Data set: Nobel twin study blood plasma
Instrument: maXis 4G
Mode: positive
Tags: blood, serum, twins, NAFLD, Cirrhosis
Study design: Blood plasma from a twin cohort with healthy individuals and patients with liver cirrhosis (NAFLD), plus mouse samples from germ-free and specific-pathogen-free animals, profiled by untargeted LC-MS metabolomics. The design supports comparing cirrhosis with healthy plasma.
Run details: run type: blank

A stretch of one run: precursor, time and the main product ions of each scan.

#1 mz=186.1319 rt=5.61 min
75.0285=15
77.0068=7
93.0387=6
95.0158=6
97.0455=5
99.0660=6
127.0959=38
128.0988=6
143.9631=6
145.1061=38
145.9312=6
163.1160=100
164.1162=13
181.0106=5
181.1269=51
181.9531=8
182.1266=6
186.1339=34

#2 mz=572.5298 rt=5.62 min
114.0308=19
131.0061=30
196.9244=26
209.0029=23
219.1031=17
283.0916=34
296.9591=21
297.0073=23
312.9430=31
366.8644=23
409.1737=24
409.9836=21
420.9003=23
424.9062=23
447.2543=22
496.9042=19
526.5099=100
527.0060=19

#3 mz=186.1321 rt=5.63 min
75.0281=12
76.0258=4
79.0216=9
84.9574=4
89.0434=4
93.0382=5
123.1189=5
127.0970=25
128.0979=4
145.1053=47
146.1062=5
153.0384=4
163.1163=100
164.1181=15
167.1450=5
181.1256=32
182.1347=5
186.1318=16

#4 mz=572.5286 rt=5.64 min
115.9683=18
179.0116=20
179.0429=22
189.0134=20
247.9366=21
271.0951=18
286.0621=21
296.7654=17
297.0238=18
312.1676=17
354.0222=24
390.9753=21
398.8648=17
418.0106=18
421.1478=20
471.4149=21
526.5078=100
535.5140=18

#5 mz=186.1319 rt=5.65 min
75.0267=7
79.0240=3
93.0417=3
99.0623=3
117.0730=4
121.0683=4
127.0958=14
145.1046=39
149.1300=2
161.1002=3
161.9302=4
163.1163=100
163.9384=4
164.1183=11
169.1199=3
181.1281=28
181.9526=4
186.1305=25

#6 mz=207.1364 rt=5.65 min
84.9587=16
109.1019=9
120.0247=11
123.0815=9
125.9849=24
131.0010=33
135.0585=11
143.9967=17
146.9984=11
157.0078=13
162.0108=14
174.9986=12
184.0807=12
184.9763=9
188.9332=9
196.0984=13
200.9759=15
207.1363=100

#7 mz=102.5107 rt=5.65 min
79.0187=92
87.9058=5
88.0247=100
91.0027=10
91.9997=5
97.0300=39
100.0071=4

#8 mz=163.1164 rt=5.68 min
103.0586=37
107.0160=35
116.9684=48
121.0320=35
127.0994=54
131.0575=48
131.9446=38
133.9727=35
135.0831=33
138.9859=33
139.0198=50
140.1436=40
144.9908=33
146.0342=38
149.0643=58
151.0669=36
152.0610=44
163.1138=100

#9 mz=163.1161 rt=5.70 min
76.9977=25
110.0399=57
119.0453=48
120.0831=21
121.9577=20
122.0496=26
130.9791=21
131.0625=21
131.9848=20
134.9796=35
136.0772=25
137.0584=55
139.9882=29
149.0652=100
150.0027=21
151.0738=19
153.9642=21
163.1159=29

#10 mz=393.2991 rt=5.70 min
109.0624=8
131.0061=15
149.0145=15
153.9824=9
161.0421=8
162.9913=9
190.0155=11
197.0459=7
215.0378=9
237.9256=7
247.0491=8
256.8992=9
290.2614=11
293.2529=9
295.2047=9
347.0756=11
350.8541=8
393.3034=100

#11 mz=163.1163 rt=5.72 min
83.0873=28
89.0129=25
95.0086=25
101.0379=42
102.9493=20
104.0075=31
115.0051=24
116.9700=27
121.0643=25
127.0927=33
128.0505=68
137.0582=100
139.0532=21
140.0608=56
145.1039=48
149.0631=81
151.0637=31
160.0713=23

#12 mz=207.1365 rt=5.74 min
79.0219=10
80.9479=7
102.9708=5
105.0347=6
108.0648=6
123.0847=6
125.9867=18
131.0040=10
135.0205=6
143.9948=13
145.0532=10
150.8996=6
166.9773=12
184.9706=4
185.0205=9
191.0240=14
204.0549=5
207.1355=100

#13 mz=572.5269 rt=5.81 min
89.0610=33
168.0271=20
180.9551=20
211.9068=21
246.9823=22
263.9741=20
267.9231=23
272.8127=20
321.9335=25
353.9542=22
374.3360=20
406.9290=19
448.9292=32
526.5051=100
527.0134=24
530.5036=25
537.3040=27
562.6478=20

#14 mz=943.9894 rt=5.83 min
230.9855=21
366.8008=18
366.8965=19
379.8708=16
407.3690=22
429.8937=15
430.4514=17
437.8247=15
440.0279=16
528.8294=25
542.7551=17
554.7839=26
731.2985=15
748.3091=17
763.6456=24
769.6052=18
777.7941=17
943.9949=100

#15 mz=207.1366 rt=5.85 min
84.9615=68
98.9789=14
108.9501=12
123.1218=12
125.9889=11
131.0010=14
137.0084=15
143.9987=33
146.9386=14
149.0134=21
171.0077=19
182.9489=14
184.9348=15
191.0862=18
196.0972=14
200.9571=15
204.0257=12
207.1367=100

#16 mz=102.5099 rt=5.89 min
78.8884=3
79.0183=36
88.0245=100
89.0264=5
91.0017=3
92.0421=4
97.0300=53
98.0313=5

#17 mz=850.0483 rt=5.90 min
185.9527=6
227.9308=7
229.9148=6
247.9283=8
319.9362=6
334.1239=6
339.2296=7
386.8816=6
392.7776=6
543.9551=10
589.8399=7
622.0222=6
640.7573=7
671.7770=7
808.0015=100
809.0038=20
810.0090=10
850.0406=12

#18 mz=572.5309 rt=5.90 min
82.9440=9
123.9632=10
131.0039=16
132.0712=11
141.9358=10
165.0016=11
167.0201=11
192.0925=9
223.0450=10
281.0447=11
331.0815=12
337.9337=10
403.1594=12
447.0339=9
525.1074=16
526.5028=100
533.8159=10
563.9651=13

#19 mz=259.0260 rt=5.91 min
131.0050=75
149.0117=42
150.9859=16
166.9728=16
167.0236=20
168.9788=19
184.9900=50
186.9384=17
186.9845=23
193.0218=17
202.9544=17
205.0106=16
213.0012=17
220.8970=20
223.0517=100
223.1636=16
236.0025=16
257.2444=16

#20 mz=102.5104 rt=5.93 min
79.0191=63
79.0932=3
81.9967=3
88.0245=100
89.0204=3
91.0033=7
97.0299=54
100.0043=3

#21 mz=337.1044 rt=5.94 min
101.9488=14
112.9946=30
133.9647=11
150.0203=12
157.0149=11
183.0263=12
204.9338=13
222.9424=14
263.0015=15
277.2034=13
283.0089=18
292.0901=15
295.1942=13
298.9841=13
303.0813=13
312.9124=16
332.2096=15
337.1055=100

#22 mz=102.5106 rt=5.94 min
75.0114=3
79.0188=37
80.0183=3
81.0172=4
81.9911=3
88.0239=100
91.0022=4
92.0009=3
97.0293=70
98.0257=3
100.0066=3

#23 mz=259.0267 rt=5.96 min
113.0596=15
131.0028=100
145.0913=15
149.0130=20
157.0733=14
166.9809=30
179.0287=14
184.9899=44
185.9923=14
202.9986=15
219.9355=14
223.0495=87
224.0476=18
228.0780=15
236.0014=18
241.0624=19
241.1980=18
256.9238=16

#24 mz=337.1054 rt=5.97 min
108.9914=10
127.0097=11
149.0112=12
158.9478=11
163.1305=12
165.0571=17
173.0116=14
175.1049=10
177.0084=17
191.1391=15
200.9850=11
204.9328=12
226.9965=11
235.9189=12
242.9818=11
263.0053=10
271.8693=10
337.1073=100

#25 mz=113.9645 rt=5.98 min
82.9980=10
84.9292=7
85.0143=6
90.0024=9
90.9493=6
91.0026=32
91.9998=6
100.0095=16
100.0252=10
100.9437=7
101.0223=3
102.0094=13
113.9639=100

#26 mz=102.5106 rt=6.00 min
74.9783=3
79.0188=32
88.0242=100
90.0205=3
90.9997=3
92.0019=3
97.0093=2
97.0295=41

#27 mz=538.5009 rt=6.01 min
89.0622=15
93.0308=13
131.0046=19
155.9772=14
219.0954=13
229.8947=14
246.9185=16
268.9494=13
277.8941=13
345.9873=13
400.4011=13
444.4598=15
453.8412=14
478.2976=16
498.4879=30
499.0084=14
507.5017=100
510.0065=13

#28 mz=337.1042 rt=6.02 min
116.9270=17
127.9868=20
131.0074=48
138.9254=17
139.0060=16
199.1162=16
204.9242=16
224.9631=17
243.0853=14
255.9355=15
258.8764=19
263.0144=18
263.1562=20
294.9979=25
304.8656=17
309.9341=21
312.3833=15
337.1031=100

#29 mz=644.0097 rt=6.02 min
89.0603=28
133.0847=26
135.0101=22
146.0934=21
175.0370=21
198.8930=19
284.9346=20
366.7249=22
373.2476=18
387.2096=17
391.8947=21
429.0374=21
501.0236=17
520.5551=18
570.7518=19
576.8256=17
579.8660=23
644.0062=100

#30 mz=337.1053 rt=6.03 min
112.9921=6
149.0970=6
159.9670=7
196.9173=7
221.1557=6
233.0281=6
237.1447=7
274.9951=7
277.9492=10
285.9853=6
294.9403=7
299.0845=6
317.9931=7
326.8693=10
331.8607=10
335.1820=7
335.2202=10
337.1065=100

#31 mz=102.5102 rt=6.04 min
79.0198=54
84.9584=3
87.0064=3
88.0249=100
89.0228=4
97.0300=60
100.0083=4

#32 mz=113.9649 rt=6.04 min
83.0643=15
90.0201=4
90.9484=55
90.9775=13
91.0027=78
92.0025=54
100.0078=43
100.9458=22
101.0064=27
102.0018=13
103.0158=14
104.0094=18
108.9609=7
113.9655=100

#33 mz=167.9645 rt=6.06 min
84.9615=100
89.0616=12
102.9696=7
105.9449=4
105.9622=9
107.0880=5
109.0668=13
111.0436=4
119.0020=6
125.9862=11
131.0064=4
133.0178=4
137.0976=7
138.9894=5
143.9994=10
151.1516=5
165.0748=6
167.9636=7

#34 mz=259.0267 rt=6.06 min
124.9606=12
131.0031=30
132.0120=13
149.0137=40
163.1519=13
166.9771=15
168.9719=9
184.9889=56
191.0050=19
193.1053=10
201.1117=11
203.0058=23
223.0530=100
225.0418=11
234.9245=15
241.0668=10
255.0937=10
259.0276=18

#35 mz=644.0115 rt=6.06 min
117.0596=18
227.0588=17
275.9655=16
277.9716=16
302.7766=14
385.0472=18
389.0591=14
400.8705=15
401.4216=16
402.8951=14
418.9487=20
431.2164=14
454.9063=16
486.1098=15
497.4565=16
534.4574=18
558.2661=14
644.0168=100

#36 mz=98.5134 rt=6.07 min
77.0668=4
81.0722=6
81.9647=5
82.9989=10
86.0083=15
87.0052=100
88.0032=9
90.9326=7
96.0096=66
96.0752=10
97.0090=17

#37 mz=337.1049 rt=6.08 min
76.9287=15
151.0327=20
164.8740=19
177.0094=16
179.0034=16
185.0327=14
202.8977=17
203.0984=15
203.9258=16
229.9574=14
247.0880=16
253.0509=17
275.9905=14
294.0189=15
308.8863=20
318.9762=18
335.0739=15
337.1076=100

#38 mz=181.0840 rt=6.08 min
95.9753=27
97.9696=58
107.0048=18
113.9650=36
123.0811=19
136.9270=24
139.0083=19
141.9314=20
141.9598=76
149.9886=33
150.9614=23
153.9638=20
159.9680=71
164.9805=20
175.0601=19
175.9526=21
176.9842=17
181.0812=100

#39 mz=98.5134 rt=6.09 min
77.9998=27
79.0181=28
87.0052=100
88.0044=11
88.0231=19
96.0110=74
97.0103=21

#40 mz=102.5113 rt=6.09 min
75.0126=3
79.0197=36
80.9364=4
82.9967=3
88.0242=100
91.0052=2
91.9984=3
97.0293=49
100.0073=3

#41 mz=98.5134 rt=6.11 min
78.0021=11
87.0058=100
88.0063=16
88.0242=22
90.9941=9
95.0143=8
96.0103=93

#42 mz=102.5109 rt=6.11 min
79.0198=84
88.0244=100
91.0035=3
97.0297=69
100.0069=3
100.0335=4
101.0056=3

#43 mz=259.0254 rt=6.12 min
107.0315=20
115.9592=16
131.0035=56
149.0156=32
166.9747=21
167.0222=16
184.0336=20
184.9905=43
192.9104=15
199.9603=23
205.0042=14
206.0336=15
210.9497=17
218.0873=15
223.0507=100
224.0490=15
235.0471=18
251.9489=18

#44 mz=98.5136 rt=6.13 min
78.0002=16
78.1033=6
80.9367=7
82.9990=14
87.0053=100
88.0069=27
88.0248=18
96.0133=13
96.0356=20

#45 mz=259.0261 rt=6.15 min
131.0044=100
132.0016=10
132.9856=9
137.0984=10
149.0126=48
157.0899=15
163.1157=12
166.9804=30
167.0209=15
168.9837=17
171.0381=9
176.9135=11
190.9979=18
202.9998=9
223.0531=70
238.0139=9
255.9570=12
259.0233=9

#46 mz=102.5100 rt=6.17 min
79.0194=51
88.0245=100
88.0634=2
88.1214=3
92.0041=2
93.0200=2
97.0300=33

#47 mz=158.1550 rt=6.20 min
102.0926=16
111.0816=1
112.0357=1
115.9603=1
116.1120=1
125.0046=1
128.9522=2
130.9897=1
134.0261=1
134.9887=1
135.9435=2
139.0129=1
139.1111=2
149.0143=1
149.0585=1
152.9622=1
153.9881=1
158.1546=100

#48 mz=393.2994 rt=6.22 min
130.9991=10
143.0997=11
149.0195=19
192.9821=9
195.0692=8
272.9083=9
280.0700=9
292.9291=10
296.9467=9
304.9254=12
308.9949=8
312.9789=8
335.9537=8
339.0767=13
344.9954=11
345.0630=9
356.9087=9
393.2999=100

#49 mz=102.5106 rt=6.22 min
79.0195=43
79.0602=4
88.0247=100
91.0023=7
92.0006=4
93.0006=3
97.0290=32
100.0080=3
100.0372=5

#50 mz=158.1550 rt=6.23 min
76.9296=3
87.0790=1
101.9401=1
102.0925=16
112.0321=3
113.9659=1
114.9825=1
116.9793=1
125.0045=1
129.0501=1
129.0772=1
131.0037=2
133.9756=1
135.9448=3
139.1169=2
146.0847=1
146.9613=2
158.1549=100

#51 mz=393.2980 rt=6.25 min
115.0386=7
123.0891=5
131.0038=5
136.0395=5
146.9796=5
167.0350=6
175.0263=6
180.0081=5
180.1205=4
202.8761=5
223.0484=4
236.0620=4
256.8664=6
258.8719=4
304.1942=4
362.0300=5
373.1382=5
393.3004=100

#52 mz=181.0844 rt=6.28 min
85.0142=16
97.0671=12
97.9699=11
100.9311=12
112.9538=11
123.0449=38
123.0799=22
124.0517=13
125.9651=14
129.0275=14
135.0690=13
137.9637=16
140.9548=23
141.9601=16
142.9467=15
158.9717=25
159.9684=37
181.0820=100

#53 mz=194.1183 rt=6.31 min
89.0584=22
98.9848=19
99.0227=29
108.9680=20
109.9580=100
116.9982=20
135.0492=20
138.0679=44
151.0813=29
151.9515=76
152.9297=22
152.9524=53
153.9594=20
154.9640=30
163.0790=19
164.9827=28
170.9651=24
171.9584=23

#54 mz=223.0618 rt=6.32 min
100.9544=13
122.0156=13
131.9741=15
134.9304=15
137.9710=15
141.9590=33
149.0595=15
166.0149=20
173.9206=14
179.9719=13
182.9533=59
189.1354=15
191.0017=22
207.0336=84
209.0113=23
210.0106=17
219.0217=15
223.0654=100

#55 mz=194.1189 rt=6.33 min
92.9033=20
107.9583=36
109.9593=56
135.0403=36
138.0656=24
151.0741=22
151.9516=55
152.9525=24
159.0179=21
169.9624=57
170.9632=32
172.9428=27
174.9851=20
176.9716=21
177.9659=25
179.0855=27
188.9593=23
194.1208=100

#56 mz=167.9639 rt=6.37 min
84.9612=100
107.0531=7
109.0638=15
112.9666=6
122.0812=6
123.0216=7
124.0447=15
125.9885=26
130.0707=7
131.0019=32
132.9943=6
139.1110=7
141.9353=6
143.9979=6
148.9844=7
153.0001=8
158.0268=8
162.0112=17

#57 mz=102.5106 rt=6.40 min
77.0186=4
79.0198=24
81.0145=3
88.0243=100
88.0574=3
90.0207=4
91.0004=4
96.0061=3
97.0082=3
97.0298=77
100.0339=9

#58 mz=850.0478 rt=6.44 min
212.9146=7
236.9610=8
243.9402=8
246.9354=7
247.9298=6
325.3789=6
342.2146=6
368.8777=7
420.3854=6
464.8709=7
465.5056=7
563.9615=9
609.1791=6
675.9857=14
676.9824=6
807.9959=100
809.0038=21
809.9948=8

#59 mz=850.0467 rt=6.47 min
212.9181=7
236.9705=5
262.1594=5
316.9767=7
317.9516=10
320.9149=5
328.9631=5
409.9516=5
477.8953=5
490.8316=7
563.9710=6
675.9796=11
696.0003=7
742.8185=6
807.9312=6
807.9973=100
809.0054=23
850.0512=13

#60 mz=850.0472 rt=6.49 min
102.0705=5
173.9934=8
176.9785=5
318.9195=5
319.9344=6
515.8451=6
516.9069=5
541.8349=7
543.9651=6
628.2314=6
648.4343=5
676.0005=7
695.0317=5
697.7816=9
727.9619=5
807.9996=100
809.0088=30
850.0384=17

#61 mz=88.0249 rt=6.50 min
74.9981=82
78.0009=61
84.0131=23
85.0125=52
86.0058=100

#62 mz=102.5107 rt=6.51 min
79.0191=48
85.0679=4
86.0636=8
88.0249=100
88.1026=4
97.0286=40

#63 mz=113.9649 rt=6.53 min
81.9969=26
86.0112=13
86.9962=11
90.9495=33
91.0021=57
99.9928=14
100.0036=14
100.0321=12
100.9458=11
112.0275=11
113.9652=100

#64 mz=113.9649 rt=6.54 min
81.9992=12
83.0614=16
90.9503=14
91.0022=83
92.0007=26
93.0018=12
100.0077=33
101.0074=9
113.9650=100

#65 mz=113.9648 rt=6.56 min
83.9923=11
90.9496=17
91.0029=60
92.0006=36
94.0061=11
96.9752=11
97.9957=9
100.9448=13
113.9644=100

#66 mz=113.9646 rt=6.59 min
88.9692=11
90.9494=23
91.0032=100
92.0006=38
95.0509=10
97.9726=9
100.0086=57
101.0075=11
110.0098=15
113.9664=95

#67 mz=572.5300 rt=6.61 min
140.0327=13
150.9540=13
165.0099=15
174.9144=14
281.9292=18
284.0474=15
313.0771=13
353.8654=16
386.9299=13
410.8927=14
414.9916=13
458.8573=18
464.7417=13
466.6915=14
479.5094=13
490.0161=13
526.5079=100
543.4825=14

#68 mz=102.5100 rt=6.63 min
75.0108=3
79.0195=70
88.0240=100
88.1066=4
95.0039=4
97.0292=30

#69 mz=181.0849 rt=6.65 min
84.9615=14
90.9046=12
95.9759=20
97.9700=12
108.0346=15
112.9353=10
113.9660=35
116.9637=13
123.0419=28
130.0480=19
140.9242=12
141.0756=13
141.9633=37
153.0111=12
159.9723=51
164.0637=12
177.9575=14
181.0865=100

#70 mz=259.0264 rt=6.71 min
99.0463=12
131.0035=21
132.9965=12
145.0997=11
148.9594=10
149.0115=25
157.9332=10
166.9756=17
167.0228=38
170.9455=14
177.0326=10
183.9259=13
184.9870=48
203.0057=10
213.9719=11
223.0515=100
257.2495=12
259.0236=23

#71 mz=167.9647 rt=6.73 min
84.9609=100
100.9955=7
102.9705=18
105.0123=8
105.9666=7
107.0868=8
121.0975=7
123.0801=7
125.9861=23
127.0753=7
131.0048=10
140.9509=14
143.9983=12
148.0712=7
149.0131=6
151.0129=6
158.1164=9
167.9649=8

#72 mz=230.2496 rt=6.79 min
84.9617=6
98.0972=11
107.0876=10
118.9417=11
123.1185=10
133.9908=8
156.0973=6
169.9782=11
171.1011=13
171.9205=7
177.0850=14
187.9726=10
190.9645=8
200.1272=10
205.9647=11
212.2384=12
214.9625=7
230.2484=100

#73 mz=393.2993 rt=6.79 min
131.0042=5
149.0287=7
158.9291=5
166.9804=5
168.9814=5
183.0429=6
194.1225=5
227.0091=5
252.0447=5
261.0678=5
272.9549=5
303.2642=5
314.9474=5
323.0139=6
352.9497=6
356.9728=5
391.2383=5
393.2947=100

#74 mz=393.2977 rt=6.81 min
110.9125=10
111.1184=9
132.9902=9
153.0922=9
166.9622=9
166.9887=9
205.0869=11
207.8981=11
220.9651=16
230.9505=12
234.9740=13
318.1913=9
329.1834=10
348.7022=11
357.8780=11
362.1928=11
379.3214=10
393.3008=100
